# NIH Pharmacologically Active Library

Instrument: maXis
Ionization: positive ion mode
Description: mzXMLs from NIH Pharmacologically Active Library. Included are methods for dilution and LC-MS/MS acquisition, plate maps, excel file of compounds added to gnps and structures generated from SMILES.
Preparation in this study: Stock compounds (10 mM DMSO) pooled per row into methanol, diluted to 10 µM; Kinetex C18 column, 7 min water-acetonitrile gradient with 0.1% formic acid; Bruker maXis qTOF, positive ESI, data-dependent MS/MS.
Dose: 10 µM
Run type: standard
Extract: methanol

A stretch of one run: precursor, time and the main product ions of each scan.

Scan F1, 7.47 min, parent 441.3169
|Product m/z|Relative|
|---|---|
|441.321|100|
|58.969|69|
|156.053|69|
|209.089|69|
|325.174|68|
|126.977|63|
|147.083|62|
|319.154|62|
|398.285|59|
|397.253|56|

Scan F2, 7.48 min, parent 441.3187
|Product m/z|Relative|
|---|---|
|441.320|100|
|172.120|20|
|200.105|20|
|137.134|18|
|95.088|17|
|147.120|17|
|185.136|16|
|113.075|15|
|115.090|15|
|295.140|15|

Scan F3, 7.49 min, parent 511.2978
|Product m/z|Relative|
|---|---|
|511.291|100|
|209.250|23|
|270.043|20|
|231.869|18|
|481.294|18|
|62.998|16|
|492.479|16|
|149.113|15|
|229.156|15|
|233.868|15|

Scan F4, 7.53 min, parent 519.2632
|Product m/z|Relative|
|---|---|
|519.258|100|
|479.264|20|
|517.363|11|
|251.047|6|
|257.024|6|
|504.223|5|
|373.423|5|
|516.380|4|
|505.666|4|
|251.138|4|

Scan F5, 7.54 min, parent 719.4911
|Product m/z|Relative|
|---|---|
|719.484|100|
|519.261|20|
|242.223|17|
|520.263|16|
|163.115|13|
|401.225|13|
|645.296|12|
|301.257|12|
|331.198|12|
|403.289|12|

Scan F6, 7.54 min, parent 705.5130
|Product m/z|Relative|
|---|---|
|705.518|100|
|226.957|32|
|157.126|29|
|519.249|28|
|234.944|25|
|250.181|24|
|227.202|24|
|702.468|24|
|131.073|23|
|645.408|22|

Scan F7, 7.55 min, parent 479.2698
|Product m/z|Relative|
|---|---|
|479.269|100|
|252.048|16|
|251.045|13|
|308.114|9|
|307.105|7|
|253.052|6|
|153.069|5|
|81.867|4|
|466.811|4|
|184.998|3|

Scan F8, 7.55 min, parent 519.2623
|Product m/z|Relative|
|---|---|
|519.258|100|
|479.265|79|
|480.276|14|
|401.226|12|
|251.133|8|
|402.230|7|
|517.363|7|
|300.246|6|
|259.005|6|
|497.487|6|

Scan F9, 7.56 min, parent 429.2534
|Product m/z|Relative|
|---|---|
|293.130|100|
|111.082|29|
|171.103|29|
|427.305|26|
|189.160|24|
|346.337|23|
|370.245|23|
|150.118|22|
|212.130|22|
|153.089|21|

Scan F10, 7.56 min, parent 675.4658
|Product m/z|Relative|
|---|---|
|675.459|100|
|226.955|12|
|158.955|11|
|385.218|11|
|629.465|11|
|511.262|10|
|184.106|10|
|519.252|10|
|442.283|9|
|290.833|9|

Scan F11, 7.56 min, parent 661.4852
|Product m/z|Relative|
|---|---|
|661.485|100|
|520.258|41|
|519.252|37|
|657.916|21|
|227.202|20|
|301.160|19|
|349.192|18|
|440.226|18|
|185.071|17|
|299.811|17|

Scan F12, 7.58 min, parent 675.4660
|Product m/z|Relative|
|---|---|
|675.462|100|
|520.257|72|
|672.458|51|
|147.120|48|
|252.876|46|
|284.289|46|
|673.383|46|
|630.473|43|
|288.845|42|
|662.611|42|

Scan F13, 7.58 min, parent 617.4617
|Product m/z|Relative|
|---|---|
|617.454|100|
|615.543|29|
|513.303|22|
|353.055|21|
|371.226|21|
|534.338|21|
|545.427|21|
|212.818|19|
|293.129|18|
|452.064|17|

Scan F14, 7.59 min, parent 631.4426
|Product m/z|Relative|
|---|---|
|631.438|100|
|629.427|11|
|629.382|10|
|115.018|9|
|164.156|8|
|225.038|8|
|236.159|8|
|202.103|8|
|589.125|8|
|207.028|7|

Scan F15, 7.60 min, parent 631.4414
|Product m/z|Relative|
|---|---|
|631.437|100|
|519.262|25|
|629.888|21|
|158.967|17|
|211.027|16|
|374.940|16|
|226.944|16|
|331.042|16|
|549.348|16|
|616.513|15|

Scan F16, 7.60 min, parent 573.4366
|Product m/z|Relative|
|---|---|
|573.431|100|
|186.118|16|
|172.123|13|
|569.614|13|
|498.335|12|
|95.084|11|
|531.384|11|
|141.059|11|
|363.274|11|
|274.145|11|

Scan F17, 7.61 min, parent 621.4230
|Product m/z|Relative|
|---|---|
|621.415|100|
|618.466|34|
|133.095|31|
|619.427|31|
|548.331|28|
|340.350|28|
|496.812|28|
|618.394|28|
|437.653|26|
|291.887|25|

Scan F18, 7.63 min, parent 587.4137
|Product m/z|Relative|
|---|---|
|587.410|100|
|184.891|19|
|519.253|17|
|381.240|14|
|301.233|14|
|561.430|14|
|585.535|13|
|293.129|13|
|123.109|12|
|585.243|12|

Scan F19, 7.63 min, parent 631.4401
|Product m/z|Relative|
|---|---|
|631.439|100|
|226.956|40|
|429.435|33|
|186.109|32|
|285.009|31|
|163.904|29|
|629.382|29|
|361.043|28|
|405.154|28|
|108.092|27|

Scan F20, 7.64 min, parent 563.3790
|Product m/z|Relative|
|---|---|
|563.377|100|
|519.504|25|
|525.304|25|
|526.314|23|
|293.132|22|
|366.250|22|
|252.170|21|
|368.161|20|
|501.387|19|
|276.117|19|

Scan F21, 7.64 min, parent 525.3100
|Product m/z|Relative|
|---|---|
|275.116|100|
|525.311|73|
|229.156|65|
|140.072|45|
|490.308|41|
|509.333|40|
|483.361|39|
|133.093|36|
|270.264|36|
|122.095|34|

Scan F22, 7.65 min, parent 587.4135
|Product m/z|Relative|
|---|---|
|587.412|100|
|465.063|36|
|259.255|34|
|519.281|34|
|541.414|33|
|426.870|32|
|372.243|28|
|546.385|26|
|186.088|26|
|98.023|25|

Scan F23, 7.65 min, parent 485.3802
|Product m/z|Relative|
|---|---|
|485.378|100|
|112.933|22|
|427.363|20|
|286.899|19|
|132.105|17|
|238.081|17|
|243.212|17|
|482.398|17|
|184.887|16|
|265.123|15|

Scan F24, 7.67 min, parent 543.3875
|Product m/z|Relative|
|---|---|
|543.383|100|
|513.231|20|
|541.317|15|
|284.028|15|
|277.070|13|
|345.076|13|
|175.117|13|
|445.209|13|
|500.390|12|
|318.859|12|

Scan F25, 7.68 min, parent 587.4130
|Product m/z|Relative|
|---|---|
|587.409|100|
|219.173|70|
|357.354|55|
|220.181|53|
|359.117|51|
|239.169|49|
|505.863|49|
|585.368|44|
|203.145|42|
|149.135|41|

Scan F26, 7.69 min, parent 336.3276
|Product m/z|Relative|
|---|---|
|114.091|100|
|102.092|48|
|121.103|48|
|71.969|46|
|223.116|46|
|101.895|45|
|149.134|44|
|262.102|43|
|107.068|42|
|111.078|41|

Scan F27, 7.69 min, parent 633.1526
|Product m/z|Relative|
|---|---|
|633.153|100|
|631.425|39|
|158.968|25|
|165.091|18|
|285.029|18|
|150.131|16|
|260.860|16|
|503.310|16|
|425.329|16|
|358.060|16|

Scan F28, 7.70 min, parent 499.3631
|Product m/z|Relative|
|---|---|
|499.357|100|
|497.312|17|
|497.277|10|
|429.308|10|
|252.882|10|
|373.254|10|
|454.382|9|
|131.084|9|
|396.325|9|
|90.976|9|

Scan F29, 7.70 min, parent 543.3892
|Product m/z|Relative|
|---|---|
|543.391|100|
|541.338|23|
|285.838|22|
|318.987|21|
|122.060|21|
|463.279|20|
|486.784|20|
|541.405|20|
|124.089|19|
|456.739|19|

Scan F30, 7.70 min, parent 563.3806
|Product m/z|Relative|
|---|---|
|563.375|100|
|561.397|36|
|561.343|19|
|271.146|18|
|257.020|17|
|83.045|17|
|560.511|16|
|201.156|15|
|101.063|14|
|184.208|14|

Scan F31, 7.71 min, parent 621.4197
|Product m/z|Relative|
|---|---|
|621.413|100|
|619.433|49|
|49.021|32|
|599.869|30|
|119.103|27|
|202.114|27|
|537.360|27|
|619.385|27|
|107.972|25|
|535.332|25|

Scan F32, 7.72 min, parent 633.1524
|Product m/z|Relative|
|---|---|
|633.150|100|
|631.400|21|
|281.053|16|
|223.054|14|
|358.060|14|
|296.159|12|
|610.086|11|
|631.566|11|
|357.054|11|
|227.045|10|

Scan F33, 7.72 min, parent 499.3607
|Product m/z|Relative|
|---|---|
|499.360|100|
|497.273|15|
|143.101|12|
|369.193|12|
|187.099|11|
|455.197|11|
|213.135|11|
|125.020|10|
|186.134|10|
|324.205|10|

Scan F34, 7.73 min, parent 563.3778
|Product m/z|Relative|
|---|---|
|563.376|100|
|561.361|46|
|403.333|34|
|402.219|30|
|525.445|28|
|203.194|26|
|235.740|25|
|308.227|25|
|337.180|25|
|469.456|25|

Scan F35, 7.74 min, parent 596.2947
|Product m/z|Relative|
|---|---|
|596.293|100|
|497.276|15|
|441.213|8|
|158.963|5|
|283.255|4|
|309.117|4|
|527.674|4|
|498.288|4|
|441.125|3|
|489.802|3|

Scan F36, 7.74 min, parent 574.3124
|Product m/z|Relative|
|---|---|
|445.192|100|
|116.019|87|
|389.141|85|
|543.279|79|
|537.304|66|
|291.111|65|
|147.119|59|
|347.174|54|
|361.139|52|
|446.196|46|

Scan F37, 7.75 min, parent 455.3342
|Product m/z|Relative|
|---|---|
|455.333|100|
|238.176|14|
|155.092|13|
|201.159|13|
|246.101|13|
|432.750|13|
|151.142|12|
|158.101|12|
|412.389|12|
|402.047|12|

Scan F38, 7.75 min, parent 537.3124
|Product m/z|Relative|
|---|---|
|537.310|100|
|476.846|5|
|534.807|5|
|117.972|5|
|309.700|5|
|329.084|5|
|497.272|5|
|273.804|4|
|402.902|4|
|534.854|4|

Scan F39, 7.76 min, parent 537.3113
|Product m/z|Relative|
|---|---|
|537.309|100|
|329.087|12|
|535.336|4|
|92.067|4|
|299.312|4|
|427.043|4|
|45.959|4|
|251.166|4|
|291.224|4|
|469.740|4|

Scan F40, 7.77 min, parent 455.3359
|Product m/z|Relative|
|---|---|
|455.331|100|
|190.015|53|
|164.006|30|
|150.092|27|
|196.972|25|
|358.035|25|
|377.032|25|
|212.014|24|
|213.140|23|
|350.979|23|

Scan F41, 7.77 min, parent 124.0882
|Product m/z|Relative|
|---|---|
|106.065|100|
|108.074|62|
|107.068|43|
|92.048|39|
|81.101|33|

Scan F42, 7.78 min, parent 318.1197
|Product m/z|Relative|
|---|---|
|260.057|100|
|316.122|90|
|262.054|56|
|197.084|42|
|105.071|40|
|316.261|34|
|154.016|32|
|163.115|28|
|230.048|28|
|131.093|27|

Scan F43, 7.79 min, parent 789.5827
|Product m/z|Relative|
|---|---|
|512.359|100|
|219.174|74|
|511.357|72|
|568.424|57|
|305.189|52|
|250.133|35|
|363.172|32|
|338.852|29|
|456.510|29|
|300.822|28|

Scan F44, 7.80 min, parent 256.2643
|Product m/z|Relative|
|---|---|
|171.103|100|
|157.936|47|
|172.110|45|
|212.122|45|
|100.021|44|
|184.118|43|
|104.062|37|
|196.105|37|
|197.113|35|
|254.175|34|

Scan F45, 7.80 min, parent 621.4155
|Product m/z|Relative|
|---|---|
|621.414|100|
|618.459|26|
|184.890|24|
|419.240|23|
|619.392|22|
|333.143|21|
|380.254|20|
|459.799|20|
|585.869|20|
|455.188|19|

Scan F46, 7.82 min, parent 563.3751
|Product m/z|Relative|
|---|---|
|563.374|100|
|561.376|44|
|184.883|41|
|102.987|35|
|561.413|35|
|523.390|33|
|334.987|31|
|110.096|29|
|349.687|29|
|261.149|28|

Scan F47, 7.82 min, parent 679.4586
|Product m/z|Relative|
|---|---|
|679.457|100|
|677.466|45|
|512.150|31|
|677.435|31|
|513.285|29|
|677.502|28|
|676.463|26|
|122.097|25|
|567.891|25|
|163.110|24|

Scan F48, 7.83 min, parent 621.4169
|Product m/z|Relative|
|---|---|
|621.417|100|
|618.471|26|
|601.626|25|
|162.917|22|
|120.082|19|
|619.410|19|
|446.429|18|
|335.175|17|
|228.957|17|
|618.913|16|

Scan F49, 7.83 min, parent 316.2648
|Product m/z|Relative|
|---|---|
|300.234|100|
|316.262|89|
|301.239|39|
|302.246|17|
|286.217|14|
|174.087|12|
|226.153|10|
|230.156|9|
|287.215|9|
|254.194|8|

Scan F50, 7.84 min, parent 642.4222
|Product m/z|Relative|
|---|---|
|642.421|100|
|639.387|15|
|474.306|13|
|199.107|12|
|151.157|11|
|502.302|11|
|122.064|11|
|153.103|11|
|417.233|11|
|227.097|11|

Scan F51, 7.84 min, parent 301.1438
|Product m/z|Relative|
|---|---|
|91.054|100|
|286.212|87|
|299.211|64|
|212.136|53|
|249.127|50|
|277.322|48|
|184.117|47|
|159.194|46|
|172.112|46|
|182.086|44|

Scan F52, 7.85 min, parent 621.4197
|Product m/z|Relative|
|---|---|
|619.405|100|
|583.400|68|
|380.285|60|
|293.112|58|
|618.355|57|
|488.943|55|
|601.621|53|
|618.561|52|
|511.281|51|
|123.084|47|

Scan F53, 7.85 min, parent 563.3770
|Product m/z|Relative|
|---|---|
|563.377|100|
|561.379|23|
|170.061|22|
|523.397|22|
|357.196|21|
|282.952|19|
|138.982|18|
|309.206|18|
|400.022|18|
|434.076|18|

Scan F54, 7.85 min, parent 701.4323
|Product m/z|Relative|
|---|---|
|701.427|100|
|645.361|62|
|589.311|36|
|671.395|34|
|699.743|32|
|691.439|31|
|698.458|31|
|211.094|30|
|173.156|28|
|356.797|28|

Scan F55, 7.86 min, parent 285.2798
|Product m/z|Relative|
|---|---|
|198.123|100|
|212.139|64|
|238.151|59|
|184.111|56|
|197.118|55|
|283.221|54|
|150.092|53|
|169.998|53|
|168.076|48|
|170.101|48|

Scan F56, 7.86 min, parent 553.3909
|Product m/z|Relative|
|---|---|
|313.183|100|
|314.187|64|
|551.361|35|
|551.394|32|
|463.159|24|
|191.070|23|
|211.235|23|
|207.028|23|
|312.972|23|
|347.769|23|

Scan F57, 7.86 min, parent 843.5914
|Product m/z|Relative|
|---|---|
|755.500|100|
|756.499|28|
|757.510|18|
|843.582|17|
|758.507|17|
|243.139|13|
|814.583|11|
|715.428|10|
|772.513|8|
|813.568|8|

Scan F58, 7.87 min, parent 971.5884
|Product m/z|Relative|
|---|---|
|897.507|100|
|898.515|92|
|899.515|44|
|939.594|32|
|870.503|29|
|895.462|25|
|895.508|25|
|858.451|23|
|969.653|23|
|857.430|20|

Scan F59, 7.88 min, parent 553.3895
|Product m/z|Relative|
|---|---|
|313.185|100|
|550.628|67|
|551.490|53|
|135.116|47|
|551.375|43|
|129.984|42|
|320.916|40|
|178.170|39|
|133.088|38|
|471.385|38|

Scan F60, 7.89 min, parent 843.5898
|Product m/z|Relative|
|---|---|
|755.505|100|
|757.527|32|
|756.503|24|
|394.235|21|
|813.559|20|
|815.581|20|
|728.490|17|
|814.590|17|
|284.826|17|
|189.021|16|

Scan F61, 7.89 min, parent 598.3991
|Product m/z|Relative|
|---|---|
|598.397|100|
|491.070|15|
|250.183|13|
|500.296|12|
|231.061|12|
|109.113|12|
|284.252|11|
|323.199|10|
|273.057|10|
|311.306|10|

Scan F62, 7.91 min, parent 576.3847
|Product m/z|Relative|
|---|---|
|576.384|100|
|177.113|13|
|573.398|10|
|188.113|8|
|133.088|8|
|531.682|8|
|479.252|7|
|150.939|7|
|241.932|7|
|543.384|7|

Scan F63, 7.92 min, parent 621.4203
|Product m/z|Relative|
|---|---|
|621.412|100|
|436.862|31|
|619.411|30|
|380.331|27|
|379.144|25|
|203.180|24|
|540.358|23|
|251.141|23|
|252.831|23|
|405.149|23|

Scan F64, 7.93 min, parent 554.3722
|Product m/z|Relative|
|---|---|
|554.368|100|
|551.323|46|
|552.326|19|
|523.941|13|
|144.074|12|
|535.452|12|
|457.727|10|
|520.520|10|
|127.033|10|
|127.994|10|

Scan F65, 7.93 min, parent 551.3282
|Product m/z|Relative|
|---|---|
|551.324|100|
|401.424|16|
|334.189|15|
|377.229|15|
|153.091|15|
|411.935|15|
|124.118|14|
|184.963|14|
|549.618|14|
|184.886|13|

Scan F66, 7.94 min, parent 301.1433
|Product m/z|Relative|
|---|---|
|212.234|100|
|198.126|54|
|166.051|44|
|135.974|40|
|184.115|40|
|197.117|40|
|212.146|40|
|250.026|37|
|136.027|36|
|155.072|36|

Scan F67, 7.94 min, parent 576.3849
|Product m/z|Relative|
|---|---|
|576.382|100|
|207.202|29|
|247.136|27|
|145.079|25|
|158.098|23|
|535.203|23|
|157.091|21|
|573.873|21|
|184.071|20|
|548.457|20|

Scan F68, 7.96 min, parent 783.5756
|Product m/z|Relative|
|---|---|
|393.295|100|
|413.265|84|
|394.297|33|
|414.267|17|
|301.139|15|
|415.273|9|
|281.170|8|
|395.302|7|
|171.011|4|
|189.015|4|

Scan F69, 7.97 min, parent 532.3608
|Product m/z|Relative|
|---|---|
|532.358|100|
|495.296|97|
|393.287|29|
|177.111|21|
|305.125|19|
|206.969|17|
|249.061|17|
|187.140|15|
|417.250|15|
|193.851|14|

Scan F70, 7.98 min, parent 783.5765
|Product m/z|Relative|
|---|---|
|393.297|100|
|413.265|54|
|394.296|21|
|414.268|19|
|301.142|7|
|395.299|6|
|415.264|5|
|781.144|5|
|413.212|4|
|281.175|4|

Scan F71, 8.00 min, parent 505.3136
|Product m/z|Relative|
|---|---|
|281.063|100|
|282.058|78|
|337.113|74|
|253.896|55|
|122.060|54|
|264.268|54|
|201.772|53|
|289.166|52|
|124.111|50|
|485.446|50|

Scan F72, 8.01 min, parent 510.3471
|Product m/z|Relative|
|---|---|
|284.078|100|
|119.090|94|
|191.114|91|
|510.344|86|
|171.069|85|
|496.404|80|
|336.805|72|
|145.999|69|
|227.034|69|
|369.086|69|

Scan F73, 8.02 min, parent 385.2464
|Product m/z|Relative|
|---|---|
|273.122|100|
|160.996|91|
|102.012|66|
|162.992|34|
|238.760|25|
|188.080|25|
|118.973|24|
|132.116|22|
|163.914|22|
|371.311|21|

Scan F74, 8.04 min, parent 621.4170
|Product m/z|Relative|
|---|---|
|621.417|100|
|482.279|42|
|481.275|33|
|163.122|32|
|618.434|31|
|619.409|29|
|161.107|25|
|164.104|24|
|164.140|23|
|429.295|20|

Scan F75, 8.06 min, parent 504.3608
|Product m/z|Relative|
|---|---|
|291.117|100|
|235.053|91|
|292.132|43|
|347.176|42|
|348.177|30|
|483.323|27|
|277.159|26|
|236.044|25|
|502.343|21|
|119.085|20|

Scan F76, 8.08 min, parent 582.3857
|Product m/z|Relative|
|---|---|
|122.096|100|
|124.088|61|
|291.129|18|
|123.091|18|
|291.170|15|
|249.123|15|
|125.093|13|
|71.969|12|
|129.984|11|
|220.942|11|

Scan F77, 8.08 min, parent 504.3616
|Product m/z|Relative|
|---|---|
|373.195|100|
|347.180|95|
|502.385|91|
|377.181|83|
|181.987|70|
|184.898|64|
|155.085|63|
|378.203|63|
|265.071|62|
|501.387|62|

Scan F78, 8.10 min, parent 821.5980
|Product m/z|Relative|
|---|---|
|821.593|100|
|304.986|9|
|818.534|8|
|340.099|7|
|585.383|7|
|366.300|7|
|159.066|7|
|721.463|7|
|162.125|7|
|666.418|7|

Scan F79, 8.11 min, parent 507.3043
|Product m/z|Relative|
|---|---|
|507.309|100|
|505.330|100|
|122.099|24|
|473.825|24|
|503.587|24|
|505.048|24|
|182.078|22|
|184.884|22|
|157.081|20|
|221.111|20|

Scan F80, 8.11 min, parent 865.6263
|Product m/z|Relative|
|---|---|
|865.616|100|
|865.626|93|
|184.884|47|
|612.408|44|
|634.953|44|
|348.248|37|
|671.917|31|
|735.128|31|
|186.088|30|
|236.995|30|

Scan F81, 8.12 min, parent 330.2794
|Product m/z|Relative|
|---|---|
|330.278|100|
|314.246|69|
|315.253|22|
|300.230|16|
|316.257|13|
|230.159|13|
|298.218|13|
|240.265|12|
|245.175|9|
|214.138|9|

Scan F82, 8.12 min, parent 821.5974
|Product m/z|Relative|
|---|---|
|821.592|100|
|818.554|33|
|175.136|22|
|427.771|21|
|439.851|19|
|541.799|19|
|194.128|19|
|429.252|18|
|666.516|18|
|245.122|17|

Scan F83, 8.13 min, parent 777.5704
|Product m/z|Relative|
|---|---|
|777.568|100|
|593.409|7|
|226.042|7|
|774.589|7|
|276.922|7|
|222.071|7|
|737.504|6|
|265.950|6|
|775.886|6|
|297.919|6|

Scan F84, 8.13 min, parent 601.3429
|Product m/z|Relative|
|---|---|
|601.338|100|
|599.326|14|
|68.885|5|
|554.628|5|
|317.131|5|
|101.944|5|
|165.096|5|
|295.136|5|
|320.920|5|
|516.487|5|

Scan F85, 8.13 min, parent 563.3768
|Product m/z|Relative|
|---|---|
|563.377|100|
|561.381|36|
|561.397|24|
|209.126|17|
|561.596|15|
|214.164|14|
|225.193|14|
|233.114|13|
|505.288|13|
|240.162|12|

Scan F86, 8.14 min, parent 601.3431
|Product m/z|Relative|
|---|---|
|601.339|100|
|599.332|7|
|98.987|5|
|597.389|4|
|287.733|4|
|402.143|4|
|235.050|3|
|529.486|3|
|598.428|3|
|319.062|3|

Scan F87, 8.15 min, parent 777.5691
|Product m/z|Relative|
|---|---|
|777.567|100|
|441.319|23|
|394.263|21|
|693.974|20|
|315.821|19|
|267.006|16|
|220.142|15|
|257.160|15|
|329.184|15|
|256.092|15|

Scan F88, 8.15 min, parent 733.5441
|Product m/z|Relative|
|---|---|
|733.538|100|
|731.130|5|
|730.963|5|
|731.632|5|
|649.454|5|
|272.173|4|
|493.778|4|
|697.571|4|
|599.611|4|
|609.600|4|

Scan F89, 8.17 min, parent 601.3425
|Product m/z|Relative|
|---|---|
|601.338|100|
|599.335|23|
|262.105|22|
|366.235|21|
|375.208|21|
|101.065|20|
|598.870|18|
|103.102|17|
|569.371|17|
|283.964|17|

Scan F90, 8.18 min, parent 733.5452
|Product m/z|Relative|
|---|---|
|733.540|100|
|401.229|7|
|693.911|7|
|338.357|6|
|728.188|6|
|211.180|6|
|533.836|6|
|394.335|6|
|265.947|6|
|134.093|6|

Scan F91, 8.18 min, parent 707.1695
|Product m/z|Relative|
|---|---|
|707.172|100|
|285.044|25|
|300.065|23|
|287.007|19|
|705.538|19|
|152.046|17|
|705.465|16|
|704.417|15|
|622.537|15|
|357.073|14|

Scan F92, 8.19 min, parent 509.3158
|Product m/z|Relative|
|---|---|
|509.311|100|
|506.347|20|
|215.056|13|
|507.294|13|
|149.843|13|
|187.064|12|
|204.097|12|
|456.195|12|
|395.200|12|
|449.279|12|

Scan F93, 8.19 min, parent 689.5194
|Product m/z|Relative|
|---|---|
|689.517|100|
|376.208|6|
|444.231|6|
|132.987|6|
|283.059|5|
|526.302|5|
|687.425|5|
|629.368|5|
|270.284|5|
|266.996|5|

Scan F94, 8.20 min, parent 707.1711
|Product m/z|Relative|
|---|---|
|707.168|100|
|225.039|16|
|705.473|14|
|360.032|13|
|509.328|12|
|299.024|12|
|229.020|11|
|158.968|11|
|356.072|11|
|129.986|10|

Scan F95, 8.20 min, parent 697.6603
|Product m/z|Relative|
|---|---|
|311.296|100|
|355.070|43|
|359.023|29|
|645.374|27|
|360.324|26|
|341.018|24|
|299.062|24|
|223.063|23|
|361.310|21|
|655.926|18|

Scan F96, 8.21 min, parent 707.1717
|Product m/z|Relative|
|---|---|
|707.166|100|
|355.072|31|
|705.478|31|
|226.950|29|
|343.018|21|
|705.535|19|
|356.073|18|
|266.992|17|
|229.038|17|
|648.353|16|

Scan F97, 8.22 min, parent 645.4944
|Product m/z|Relative|
|---|---|
|645.489|100|
|149.137|11|
|470.033|10|
|189.968|10|
|643.478|10|
|123.084|9|
|553.339|9|
|610.346|9|
|196.054|9|
|558.087|9|

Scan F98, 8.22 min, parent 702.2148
|Product m/z|Relative|
|---|---|
|355.067|100|
|341.013|71|
|266.997|59|
|299.060|52|
|223.062|48|
|281.053|41|
|285.013|40|
|286.999|40|
|283.060|38|
|532.021|38|

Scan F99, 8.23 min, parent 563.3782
|Product m/z|Relative|
|---|---|
|563.372|100|
|183.148|17|
|561.402|16|
|173.082|15|
|136.129|15|
|391.285|15|
|158.959|14|
|159.966|14|
|281.180|14|
|372.696|14|

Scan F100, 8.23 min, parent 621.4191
|Product m/z|Relative|
|---|---|
|621.416|100|
|619.398|55|
|617.600|23|
|618.428|21|
|341.355|20|
|511.267|19|
|313.212|17|
|600.517|16|
|125.120|16|
|254.299|16|

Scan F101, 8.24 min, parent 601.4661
|Product m/z|Relative|
|---|---|
|601.465|100|
|328.165|22|
|599.450|7|
|282.310|7|
|127.149|6|
|149.904|6|
|100.111|6|
|562.821|6|
|562.974|6|
|213.015|6|

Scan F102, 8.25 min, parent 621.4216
|Product m/z|Relative|
|---|---|
|621.416|100|
|619.408|25|
|551.347|23|
|619.458|20|
|311.285|19|
|516.772|17|
|122.095|16|
|550.193|15|
|177.112|15|
|618.469|14|

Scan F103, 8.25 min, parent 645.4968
|Product m/z|Relative|
|---|---|
|645.492|100|
|643.422|30|
|643.578|29|
|447.080|28|
|436.010|27|
|462.264|27|
|304.986|26|
|321.180|26|
|376.734|26|
|641.922|26|

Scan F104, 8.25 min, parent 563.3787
|Product m/z|Relative|
|---|---|
|563.373|100|
|525.302|24|
|561.400|24|
|211.157|19|
|200.124|19|
|561.356|17|
|435.711|16|
|224.262|16|
|428.170|16|
|319.239|15|

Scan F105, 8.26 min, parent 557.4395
|Product m/z|Relative|
|---|---|
|557.434|100|
|311.341|6|
|271.126|6|
|522.075|5|
|247.064|5|
|554.373|5|
|475.408|5|
|555.350|5|
|218.162|5|
|541.423|5|

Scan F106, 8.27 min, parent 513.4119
|Product m/z|Relative|
|---|---|
|513.415|100|
|293.231|9|
|510.394|9|
|110.102|9|
|431.509|9|
|197.098|8|
|443.817|8|
|124.091|8|
|145.022|8|
|150.070|8|

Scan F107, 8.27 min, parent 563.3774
|Product m/z|Relative|
|---|---|
|561.389|100|
|255.150|48|
|227.133|47|
|525.310|45|
|511.587|43|
|391.207|41|
|482.303|38|
|281.291|37|
|335.078|37|
|483.273|37|

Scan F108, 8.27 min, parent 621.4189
|Product m/z|Relative|
|---|---|
|621.423|100|
|619.444|22|
|619.391|21|
|552.324|12|
|46.938|11|
|447.293|11|
|449.428|11|
|519.354|11|
|184.889|10|
|311.293|10|

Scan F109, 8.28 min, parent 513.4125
|Product m/z|Relative|
|---|---|
|513.408|100|
|511.399|11|
|119.089|10|
|170.092|9|
|184.779|9|
|377.217|9|
|158.966|9|
|481.368|9|
|381.804|9|
|299.267|9|

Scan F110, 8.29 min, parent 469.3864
|Product m/z|Relative|
|---|---|
|469.386|100|
|129.990|15|
|175.147|14|
|287.171|13|
|141.828|13|
|147.093|12|
|172.115|12|
|123.012|11|
|170.097|11|
|246.161|11|

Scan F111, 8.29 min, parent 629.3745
|Product m/z|Relative|
|---|---|
|629.366|100|
|626.406|44|
|627.578|29|
|261.197|28|
|95.090|28|
|235.142|27|
|266.993|27|
|365.862|27|
|586.679|26|
|157.136|24|

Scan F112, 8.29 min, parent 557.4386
|Product m/z|Relative|
|---|---|
|555.833|100|
|229.132|97|
|369.955|95|
|251.100|85|
|129.997|83|
|199.138|77|
|305.737|77|
|554.900|75|
|452.301|72|
|149.023|68|

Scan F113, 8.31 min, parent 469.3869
|Product m/z|Relative|
|---|---|
|469.386|100|
|311.287|22|
|133.076|19|
|329.328|17|
|184.884|17|
|119.087|16|
|227.211|16|
|462.799|16|
|421.332|16|
|286.142|15|

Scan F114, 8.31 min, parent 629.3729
|Product m/z|Relative|
|---|---|
|629.370|100|
|107.968|14|
|388.338|12|
|552.347|10|
|565.209|10|
|359.038|10|
|627.425|10|
|199.154|10|
|627.298|10|
|167.074|9|

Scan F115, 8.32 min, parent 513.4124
|Product m/z|Relative|
|---|---|
|403.237|100|
|185.133|81|
|318.791|74|
|252.872|71|
|159.113|69|
|226.959|67|
|325.812|64|
|375.318|62|
|453.381|62|
|485.047|62|

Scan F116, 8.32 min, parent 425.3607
|Product m/z|Relative|
|---|---|
|425.359|100|
|423.202|27|
|220.141|24|
|156.098|23|
|266.158|21|
|231.897|21|
|189.122|20|
|309.773|19|
|361.172|19|
|375.233|19|

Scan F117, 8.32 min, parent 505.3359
|Product m/z|Relative|
|---|---|
|503.318|100|
|164.070|83|
|466.327|78|
|79.964|74|
|185.887|72|
|135.123|71|
|434.291|71|
|158.973|65|
|259.120|64|
|254.991|63|

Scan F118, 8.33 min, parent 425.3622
|Product m/z|Relative|
|---|---|
|423.318|100|
|90.993|35|
|407.296|24|
|140.985|23|
|330.800|23|
|173.100|23|
|202.007|22|
|325.230|22|
|408.308|21|
|338.233|21|
